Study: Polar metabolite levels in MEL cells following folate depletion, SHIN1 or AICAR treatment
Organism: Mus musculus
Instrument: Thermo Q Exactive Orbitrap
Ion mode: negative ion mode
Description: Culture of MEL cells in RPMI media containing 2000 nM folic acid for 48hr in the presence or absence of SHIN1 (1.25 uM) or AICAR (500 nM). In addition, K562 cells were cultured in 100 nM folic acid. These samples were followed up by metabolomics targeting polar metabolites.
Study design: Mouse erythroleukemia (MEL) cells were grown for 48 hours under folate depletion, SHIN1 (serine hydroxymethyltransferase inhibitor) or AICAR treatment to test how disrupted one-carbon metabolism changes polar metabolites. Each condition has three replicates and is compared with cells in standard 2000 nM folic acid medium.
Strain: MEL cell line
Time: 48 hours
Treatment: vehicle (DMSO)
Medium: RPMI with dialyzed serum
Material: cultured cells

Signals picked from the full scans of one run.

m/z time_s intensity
688.495 108 9.6e4
778.527 108 9.0e4
699.497 108 8.9e4
645.451 108 8.4e4
830.594 108 7.5e4
661.446 108 7.4e4
571.166 108 7.3e4
74.737 108 7.3e4
339.163 108 7.3e4
280.952 110 9.4e5
369.980 110 5.0e5
389.327 110 3.7e5
253.217 110 3.7e5
343.322 110 3.5e5
644.600 110 2.8e5
804.579 110 2.5e5
277.184 110 2.4e5
218.986 110 2.0e5
816.542 110 2.0e5
196.984 110 1.9e5
241.217 110 1.5e5
243.123 110 1.3e5
447.134 110 1.3e5
742.541 110 1.2e5
618.584 110 1.1e5
269.248 110 1.0e5
436.244 110 1.0e5
279.233 110 8.8e4
509.287 110 8.0e4
325.147 110 7.9e4
632.600 110 7.5e4
343.170 110 7.0e4
227.201 111 6.3e5
646.615 111 5.4e5
778.563 111 4.0e5
390.240 111 2.2e5
698.516 111 1.1e5
269.131 111 1.1e5
869.579 111 1.0e5
297.243 111 9.2e4
673.483 111 8.7e4
269.211 111 7.3e4
267.232 111 6.9e4
239.059 113 7.0e5
303.144 113 7.0e5
205.159 113 6.2e5
299.259 113 2.0e5
291.124 113 1.4e5
524.299 113 1.2e5
750.547 113 1.2e5
240.058 113 9.9e4
241.056 113 8.3e4
185.082 113 7.8e4
199.170 114 7.2e5
168.989 114 3.6e5
277.144 114 3.2e5
219.175 114 2.7e5
223.028 114 2.5e5
294.179 114 1.9e5
248.079 114 1.8e5
299.201 114 1.6e5
271.227 114 1.3e5
212.979 114 1.0e5
239.128 114 1.0e5
221.131 114 8.6e4
213.186 114 8.1e4
726.546 114 7.8e4
309.025 116 5.0e5
221.154 116 1.4e5
621.306 116 1.1e5
269.139 117 7.9e5
597.304 117 4.9e5
193.090 117 1.8e5
522.283 117 1.2e5
211.134 117 1.1e5
239.096 117 7.4e4
463.089 117 7.0e4
185.154 118 4.0e5
496.267 118 2.2e5
407.083 118 1.9e5
467.277 118 1.2e5
447.095 118 8.8e4
619.290 118 8.3e4
582.341 120 4.7e5
282.207 120 4.1e5
242.030 120 3.2e5
253.144 120 2.2e5
435.095 120 1.8e5
478.294 120 1.7e5
282.025 120 1.3e5
268.046 120 1.3e5
331.030 120 1.1e5
310.057 120 9.1e4
209.154 120 8.2e4
197.154 120 7.5e4
556.326 121 9.5e5
166.040 121 6.3e5
599.320 121 5.7e5
254.030 121 4.3e5
149.009 121 4.1e5
